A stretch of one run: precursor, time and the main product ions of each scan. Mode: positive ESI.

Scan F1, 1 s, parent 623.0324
- high [over 33%]: 623.0325,540.0055
- mid [8 to 33%]: 477.9884,558.0164,455.9854,475.9922,393.9722,415.9720,413.9759,331.9547,541.0116
- low [up to 8%]: 559.0198,289.9414,351.9596,329.9548,353.9574,269.9406

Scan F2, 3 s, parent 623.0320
- high [over 33%]: 623.0326,540.0058
- mid [8 to 33%]: 558.0158,477.9899,393.9695,475.9944,455.9886,413.9750,541.0109,415.9717
- low [up to 8%]: 331.9547,351.9582,457.9852,290.9276,353.9554,478.9814,269.9367

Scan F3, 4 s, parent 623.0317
- high [over 33%]: 623.0324,540.0052,477.9898
- mid [8 to 33%]: 558.0170,393.9707,455.9871,475.9944,413.9772,415.9734,541.0098,331.9526
- low [up to 8%]: 289.9447,351.9593,395.9654,478.9868,353.9562,329.9580,311.9485

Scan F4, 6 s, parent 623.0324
- high [over 33%]: 623.0324,540.0051,558.0147,477.9898
- mid [8 to 33%]: 455.9878,475.9934,413.9769,393.9722,415.9747,331.9535
- low [up to 8%]: 541.0057,351.9588,457.9840,289.9444,478.9895,395.9687,287.9435,290.9269,311.9492,349.9651,353.9549,333.9481

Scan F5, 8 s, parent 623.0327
- high [over 33%]: 623.0321,540.0058
- mid [8 to 33%]: 558.0167,477.9882,475.9936,393.9699,455.9842,415.9711,413.9752,541.0090
- low [up to 8%]: 331.9538,351.9590,457.9833,559.0205,478.9907,289.9432,291.9405,373.9644

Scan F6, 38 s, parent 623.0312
- high [over 33%]: 623.0309,540.0056
- mid [8 to 33%]: 477.9879,558.0153,475.9931,393.9726,455.9854,413.9762,541.0089,415.9737,331.9536
- low [up to 8%]: 289.9458,351.9601,559.0146,395.9676,416.9613,269.9371,311.9489,125.9903,290.9276

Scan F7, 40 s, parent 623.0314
- high [over 33%]: 623.0314,540.0063,477.9896
- mid [8 to 33%]: 558.0159,393.9720,455.9874,415.9709,475.9930,413.9764,331.9538,541.0078
- low [up to 8%]: 351.9596,373.9658,457.9821,289.9428,559.0170,290.9265,478.9909

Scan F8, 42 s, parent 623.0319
- high [over 33%]: 623.0316,540.0058
- mid [8 to 33%]: 477.9894,558.0175,475.9929,393.9700,455.9875,541.0069,351.9613,413.9752,415.9710
- low [up to 8%]: 331.9496,478.9865,457.9801,287.9467,291.9362,353.9536

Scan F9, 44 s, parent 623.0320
- high [over 33%]: 623.0323,540.0056
- mid [8 to 33%]: 477.9883,558.0164,475.9923,393.9702,455.9861,413.9771,331.9553,415.9713
- low [up to 8%]: 541.0068,351.9579,457.9842,290.9249,289.9442,559.0170,329.9572

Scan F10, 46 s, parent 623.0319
- high [over 33%]: 623.0327,540.0054,477.9890
- mid [8 to 33%]: 558.0165,475.9940,393.9696,455.9886,413.9767,415.9699,541.0107,331.9531
- low [up to 8%]: 351.9580,373.9645,289.9418,457.9828,353.9563,478.9901

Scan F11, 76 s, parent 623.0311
- high [over 33%]: 623.0318,540.0068
- mid [8 to 33%]: 477.9895,558.0167,475.9919,455.9870,415.9715,393.9687,331.9531,413.9772
- low [up to 8%]: 541.0057,351.9601,457.9817,289.9454,125.9900,290.9254,395.9636,373.9648

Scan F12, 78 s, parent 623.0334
- high [over 33%]: 623.0311,540.0059
- mid [8 to 33%]: 558.0198,477.9878,475.9938,455.9874,541.0098,393.9678,415.9723,331.9535,413.9796
- low [up to 8%]: 289.9432,457.9800,287.9478,478.9807,351.9617,290.9290,373.9644,559.0222,353.9557,269.9361

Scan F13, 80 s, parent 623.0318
- high [over 33%]: 623.0312,540.0056,477.9893
- mid [8 to 33%]: 558.0156,475.9923,455.9861,393.9711,541.0062,413.9781,415.9752,331.9521
- low [up to 8%]: 351.9623,457.9854,353.9569,373.9637,289.9408,559.0173,287.9441,291.9403

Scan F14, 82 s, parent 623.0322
- high [over 33%]: 623.0311,540.0063,477.9888
- mid [8 to 33%]: 558.0162,475.9930,393.9708,413.9781,455.9865,415.9721,331.9513,541.0090,351.9604
- low [up to 8%]: 478.9874,457.9796,289.9425,395.9642,329.9587

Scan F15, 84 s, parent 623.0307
- high [over 33%]: 623.0323,540.0058
- mid [8 to 33%]: 477.9901,558.0142,475.9929,455.9868,393.9720,415.9735,413.9762,541.0095,331.9527
- low [up to 8%]: 351.9591,457.9865,289.9427,559.0126,290.9276,287.9522,274.9317,291.9419,269.9384

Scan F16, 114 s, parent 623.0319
- high [over 33%]: 623.0308,540.0057,477.9890
- mid [8 to 33%]: 558.0137,475.9938,393.9711,455.9861,413.9750,415.9721,331.9540,541.0128
- low [up to 8%]: 289.9412,353.9573,351.9587,457.9842,291.9398,125.9893,478.9944,269.9364,456.9875,311.9485,290.9250

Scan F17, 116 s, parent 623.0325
- high [over 33%]: 623.0312,540.0057
- mid [8 to 33%]: 477.9887,558.0174,475.9925,393.9713,413.9771,455.9875,415.9713,541.0081,331.9527
- low [up to 8%]: 457.9841,290.9262,373.9674,478.9894,289.9461,351.9583,391.9764,395.9639,291.9380,353.9595

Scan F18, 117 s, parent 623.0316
- high [over 33%]: 623.0326,540.0057,477.9893
- mid [8 to 33%]: 558.0163,455.9886,475.9929,393.9702,413.9745,415.9715,541.0091,331.9558
- low [up to 8%]: 351.9594,478.9842,457.9824,559.0203,289.9402,353.9577,352.9459,245.9351,333.9488

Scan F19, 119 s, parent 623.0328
- high [over 33%]: 623.0330,540.0059
- mid [8 to 33%]: 477.9883,558.0172,475.9931,393.9702,455.9882,541.0092,415.9723
- low [up to 8%]: 331.9537,413.9745,351.9620,289.9440,457.9849,125.9907,291.9363,478.9916,373.9623,353.9521

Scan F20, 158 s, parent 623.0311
- high [over 33%]: 623.0319,540.0065,477.9895
- mid [8 to 33%]: 558.0180,393.9713,475.9931,455.9886,541.0080,415.9713,413.9780
- low [up to 8%]: 351.9603,331.9525,457.9825,289.9422,559.0206

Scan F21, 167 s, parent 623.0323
- high [over 33%]: 623.0319,540.0048
- mid [8 to 33%]: 477.9890,558.0170,455.9863,475.9922,393.9693,415.9716,541.0129,413.9760,331.9525
- low [up to 8%]: 457.9793,351.9596,269.9374,291.9362,559.0198,373.9637,289.9417,478.9963,125.9907

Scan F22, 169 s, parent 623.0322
- high [over 33%]: 623.0329,540.0053
- mid [8 to 33%]: 477.9883,558.0179,393.9708,413.9760,475.9945,415.9695,455.9866,331.9535,541.0050
- low [up to 8%]: 341.1547,156.0092,339.1432,457.9778,289.9431,337.1094,269.9353

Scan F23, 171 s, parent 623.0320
- high [over 33%]: 623.0324,540.0056
- mid [8 to 33%]: 477.9897,558.0173,475.9929,455.9885,393.9701,413.9759,541.0068,415.9743,331.9505
- low [up to 8%]: 351.9587,319.1525,269.9361,289.9438,411.9811

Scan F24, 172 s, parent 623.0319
- high [over 33%]: 623.0320,540.0045
- mid [8 to 33%]: 477.9894,558.0156,393.9706,475.9922,455.9865,413.9771,541.0062,415.9701
- low [up to 8%]: 331.9548,478.9927,351.9593,494.0037,457.9823,269.9371,353.9564,349.9654,289.9427

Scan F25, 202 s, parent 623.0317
- high [over 33%]: 623.0326,540.0059
- mid [8 to 33%]: 558.0192,477.9897,393.9708,475.9947,413.9805,455.9900,541.0086,415.9722
- low [up to 8%]: 331.9547,457.9837,289.9428,269.9330,329.9551,323.1472

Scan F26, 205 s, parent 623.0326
- high [over 33%]: 623.0328,540.0062
- mid [8 to 33%]: 477.9891,558.0151,475.9940,393.9703,455.9862,413.9757,415.9725,331.9559,541.0085
- low [up to 8%]: 289.9434,457.9874,478.9869,323.1480

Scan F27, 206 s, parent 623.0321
- high [over 33%]: 623.0321,540.0058
- mid [8 to 33%]: 477.9886,558.0143,413.9763,475.9935,455.9879,415.9706,393.9687,331.9517,541.0112
- low [up to 8%]: 478.9865,351.9590,353.9527,289.9445,125.9911,349.9655

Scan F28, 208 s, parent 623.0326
- high [over 33%]: 623.0314,540.0054
- mid [8 to 33%]: 477.9884,558.0173,475.9934,455.9865,393.9688,413.9760,541.0121,331.9527,415.9686
- low [up to 8%]: 351.9558,457.9817,329.9568,373.9667,287.9424

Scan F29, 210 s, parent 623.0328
- high [over 33%]: 623.0327,540.0055
- mid [8 to 33%]: 477.9901,558.0146,475.9945,455.9882,393.9699,415.9733,541.0079,331.9535,413.9741
- low [up to 8%]: 351.9597,289.9437,353.9540,457.9834,478.9763,269.9379

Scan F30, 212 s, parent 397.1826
- high [over 33%]: 219.0641
- mid [8 to 33%]: 209.0771,191.0688,123.0401,237.1113
- low [up to 8%]: 267.1241,95.0846,149.0949,207.0979,165.0521,175.0876,165.0938,210.0867,138.0501,268.1278,220.0665,336.1245,283.1060,163.0759,123.0786,223.0952,179.1075

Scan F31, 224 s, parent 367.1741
- high [over 33%]: 263.1672
- mid [8 to 33%]: 295.1562,123.0418,123.0778,105.0690,97.0650,267.0710,95.0835,264.1760,179.0675,109.0655,209.0773,113.0604,137.0582,237.1077,121.0628,169.0936,174.0981,125.0580,139.1150,191.0684,239.0850

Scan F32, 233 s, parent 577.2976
- high [over 33%]: 441.2466
- mid [8 to 33%]: 285.1314,442.2468,577.2925
- low [up to 8%]: 209.0796,123.0403,195.0962,271.1118,181.0834,137.0578,443.2506,139.0745,179.1074,423.2306,97.0648

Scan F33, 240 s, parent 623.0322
- high [over 33%]: 540.0061,623.0324,477.9897
- mid [8 to 33%]: 558.0158,413.9793,455.9855,475.9905,541.0060,393.9711,415.9714,331.9565,351.9564
- low [up to 8%]: 289.9414,457.9816,353.0785,353.9577,417.1095,329.9545,267.1228

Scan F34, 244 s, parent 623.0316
- high [over 33%]: 623.0329,540.0071
- mid [8 to 33%]: 558.0163,477.9902,475.9937,541.0091,455.9837,393.9709,415.9718,331.9529,413.9736
- low [up to 8%]: 457.9865,289.9441,478.9923,290.9259,353.9563,123.0790,351.9606,333.9506,391.9757

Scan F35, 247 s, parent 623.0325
- high [over 33%]: 623.0327,540.0070,477.9893
- mid [8 to 33%]: 558.0176,475.9913,393.9714,455.9865,415.9749,541.0079,413.9756
- low [up to 8%]: 331.9569,351.9588,457.9850,559.0190,123.0421,373.9697,353.9502

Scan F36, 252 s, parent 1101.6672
- high [over 33%]: 1101.6694,735.4403,820.4849,636.3707
- mid [8 to 33%]: 338.2072,551.3206,905.5512,821.4930,637.3759,736.4431,906.5452,990.5939,552.3206
- low [up to 8%]: 737.4443,907.5496,466.2632,822.4995,339.2094,991.6042,467.2652,398.2406,239.1415

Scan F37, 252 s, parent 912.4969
- high [over 33%]: 429.2500,346.2122,134.0954,912.4962
- mid [8 to 33%]: 316.1654,268.1646,430.2506,645.3400,347.2129
- low [up to 8%]: 317.1658,86.0945,532.2593,209.0744,646.3489,371.1665,401.2544,300.1367,190.0838,135.0988,461.2109,233.1303,413.2104

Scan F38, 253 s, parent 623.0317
- high [over 33%]: 623.0307,540.0043
- mid [8 to 33%]: 477.9894,558.0163,475.9912,393.9708,455.9862,541.0110,413.9770,415.9691
- low [up to 8%]: 289.9417,331.9520,351.9599,353.9556,269.9375,209.0796

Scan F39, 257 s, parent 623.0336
- high [over 33%]: 623.0309,540.0054,477.9879
- mid [8 to 33%]: 558.0189,475.9964,393.9702,455.9884,415.9717,331.9560,413.9748,541.0049
- low [up to 8%]: 457.9862,353.9548,329.9576,351.9576,295.1505,287.9505,289.9426,333.9495,242.2833,373.9665,123.0787

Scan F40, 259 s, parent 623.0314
- high [over 33%]: 623.0322,540.0052,477.9898
- mid [8 to 33%]: 558.0154,475.9938,393.9708,415.9710,455.9857,541.0081,413.9759,331.9532
- low [up to 8%]: 351.9592,353.9545,457.9882,478.9817,291.9392,416.9634,137.0574

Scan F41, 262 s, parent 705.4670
- high [over 33%]: 324.1913,434.3483,338.2072,239.1382,225.1224,689.5069,140.0689,604.4534,211.1432
- mid [8 to 33%]: 537.3041,519.4045,296.1957,551.3182,690.5099,310.2150,339.2125,622.3523,605.4544,435.3511,452.2523,325.1915,299.1702

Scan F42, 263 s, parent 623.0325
- high [over 33%]: 623.0322,540.0056,477.9890
- mid [8 to 33%]: 558.0156,455.9858,475.9914,393.9728,541.0096,413.9779,331.9550,415.9701
- low [up to 8%]: 181.0822,353.9550,351.9584,137.0577,457.9778,329.9578

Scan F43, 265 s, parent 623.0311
- high [over 33%]: 623.0316,540.0053,477.9865
- mid [8 to 33%]: 558.0191,398.2413,393.9700,475.9918,455.9878,415.9751,351.9600,541.0098,376.2575,331.9508,413.9789,289.9418
- low [up to 8%]: 287.9486,478.9938,269.9355,353.9539,123.0394,391.9771,621.4174

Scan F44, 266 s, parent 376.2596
- high [over 33%]: 376.2603
- mid [8 to 33%]: 302.1864,292.2019,209.1283,293.1874,275.1750
- low [up to 8%]: 218.1290,303.1891,208.1442,358.2487,219.1136,294.1913,125.0695,210.1311,126.0546,276.1784,191.1179,343.2248,274.1900

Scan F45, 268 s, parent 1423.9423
- high [over 33%]: 1423.9407
- low [up to 8%]: 1423.6871

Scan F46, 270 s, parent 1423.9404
- high [over 33%]: 1423.9387
- low [up to 8%]: 99.0453,123.0821,655.2855

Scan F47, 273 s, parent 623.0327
- high [over 33%]: 623.0324,540.0056,477.9887
- mid [8 to 33%]: 558.0161,475.9885,455.9870,393.9733,415.9735,541.0081,437.1930,351.9611
- low [up to 8%]: 413.9763,331.9536,267.9394,353.9569,269.9362,457.9834

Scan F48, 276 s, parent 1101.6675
- high [over 33%]: 1101.6683,735.4412,820.4887
- mid [8 to 33%]: 636.3713,905.5481,551.3171,821.4970,736.4443,338.2057,906.5481,637.3709
- low [up to 8%]: 466.2676,991.6044,990.5935,737.4371,339.2096,123.0783,822.4856,239.1419,552.3235,398.2415,97.0650

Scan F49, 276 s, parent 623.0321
- high [over 33%]: 623.0319,540.0060,477.9893
- mid [8 to 33%]: 558.0145,393.9706,475.9959,415.9727,455.9861,413.9768
- low [up to 8%]: 541.0072,331.9537,269.9396,478.9864,289.9393,457.9784,287.9495,123.0417,476.9970,125.9916

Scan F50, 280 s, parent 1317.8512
- high [over 33%]: 1101.6644,820.4933,990.6028,735.4420,1102.6727,905.5479,991.6010,636.3712,821.4919,736.4419
- mid [8 to 33%]: 906.5589,551.3168,338.2071,637.3706,992.6093,1103.6766,907.5526,552.3255,737.4462
- low [up to 8%]: 822.5009,466.2612,638.3760

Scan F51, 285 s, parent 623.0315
- high [over 33%]: 623.0319,540.0047
- mid [8 to 33%]: 558.0166,477.9879,475.9938,393.9709,331.9542,413.9759,455.9848,541.0101,351.9632
- low [up to 8%]: 415.9737,123.0412,457.9860,373.9638,237.1103,329.9594,478.9779,311.9484

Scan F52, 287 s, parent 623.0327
- high [over 33%]: 623.0325,540.0070
- mid [8 to 33%]: 558.0154,477.9893,393.9698,475.9934,455.9885,541.0071,413.9805,415.9755
- low [up to 8%]: 621.3832,289.9437,457.9812,137.0558,331.9531,351.9609,323.1442,125.9902,193.0846,123.0425,559.0181

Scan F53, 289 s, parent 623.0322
- high [over 33%]: 623.0328,540.0049
- mid [8 to 33%]: 477.9907,558.0186,393.9733,475.9931,331.9534,455.9869,413.9783,541.0092,415.9704,621.3814
- low [up to 8%]: 209.0783,351.9597,97.0653,457.9839,353.9563,289.9451,559.0150

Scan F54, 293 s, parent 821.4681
- high [over 33%]: 201.1235,445.2440,346.1765
- mid [8 to 33%]: 638.3895,510.2966,539.3198,397.2458,639.3957,202.1311,318.1799,347.1801,446.2462
- low [up to 8%]: 199.1060,468.2823,511.3023,255.1236,312.1904,139.0745,120.0793,329.1583,540.3218,311.1493

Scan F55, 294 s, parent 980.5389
- high [over 33%]: 334.1764,445.2442,346.1763,360.1927
- mid [8 to 33%]: 542.2969,516.2814,841.4822,622.3552,335.1786,446.2489,912.5193,199.1075,842.4824,397.2438,756.4331,543.2976,468.2832,231.1492,347.1804,640.3658,361.1952,259.1431

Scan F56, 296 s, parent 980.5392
- high [over 33%]: 320.1606,445.2445,346.1767,334.1747,638.3901
- mid [8 to 33%]: 376.1851,360.1912,502.2677,558.2934,446.2480,461.2395,539.3232,542.2971,841.4867,756.4290,199.1087,397.2484,441.2368,321.1675,347.1802,503.2690,318.1831

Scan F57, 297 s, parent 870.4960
- high [over 33%]: 346.1760,638.3872,445.2454
- mid [8 to 33%]: 130.0867,199.1060,318.1794,431.2287,539.3182,347.1771,639.3909,446.2523,332.1551,120.0793,471.2238,397.2464,587.3171,123.0788,443.2336,432.2287,312.1908,123.0413,468.2822

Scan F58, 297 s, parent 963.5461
- high [over 33%]: 445.2448,346.1750,300.1914,446.2469
- mid [8 to 33%]: 199.1074,360.1925,490.2613,624.3681,397.2444,347.1780,461.2387,286.1763,542.2972,376.1837,849.4470,539.3167,362.1695,638.3889,491.2655,558.2958,850.4470,318.1796

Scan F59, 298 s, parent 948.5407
- high [over 33%]: 445.2437,286.1763,346.1755,360.1909,542.2980,624.3727
- mid [8 to 33%]: 468.2828,446.2474,199.1068,841.4794,397.2448,263.1376,539.3207,543.3006,756.4315,625.3774,318.1811,457.2448,347.1792,211.1440,842.4839,261.1235

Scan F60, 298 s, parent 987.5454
- high [over 33%]: 334.1768,445.2439,346.1766
- mid [8 to 33%]: 360.1911,516.2823,841.4818,636.3704,446.2465,542.2960,335.1791,199.1078,397.2451,756.4249,468.2790,842.4780,347.1801,912.5192,318.1784,654.3868,457.2444,259.1473,361.1955

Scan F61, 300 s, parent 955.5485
- high [over 33%]: 445.2441,286.1764,346.1756,360.1917,638.3876,468.2821,542.2977
- mid [8 to 33%]: 446.2484,199.1069,841.4843,277.1549,397.2450,639.3921,287.1788,539.3184,756.4323,347.1783,543.3002,842.4847,601.3346,457.2459,318.1815

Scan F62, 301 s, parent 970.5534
- high [over 33%]: 445.2444,346.1766
- mid [8 to 33%]: 300.1917,446.2483,334.1778,397.2417,638.3875,841.4749,286.1741,318.1802,360.1918,490.2632,461.2397,347.1801,869.4218,756.4319,320.1613,199.1061,624.3689,524.2498,870.4147,277.1542

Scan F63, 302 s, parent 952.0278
- high [over 33%]: 445.2453,263.1390,346.1749,277.1544,638.3867
- mid [8 to 33%]: 446.2461,199.1069,360.1920,397.2420,841.4850,286.1764,347.1788,542.2972,376.1890,639.3881,264.1423,318.1805,756.4276,278.1552,912.5182,842.4894,468.2837

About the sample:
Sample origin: Acrodontium salmoneum
MS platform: impact HD
Study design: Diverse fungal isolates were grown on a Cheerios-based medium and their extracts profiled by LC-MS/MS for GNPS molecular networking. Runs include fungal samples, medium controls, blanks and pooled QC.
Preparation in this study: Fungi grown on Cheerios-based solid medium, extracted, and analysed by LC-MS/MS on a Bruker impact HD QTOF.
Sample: medium: Cheerios-based medium; material: fungal culture extract
Study: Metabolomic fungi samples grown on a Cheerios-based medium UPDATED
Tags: Metabolomic, fungi, Microbes, Cheerios
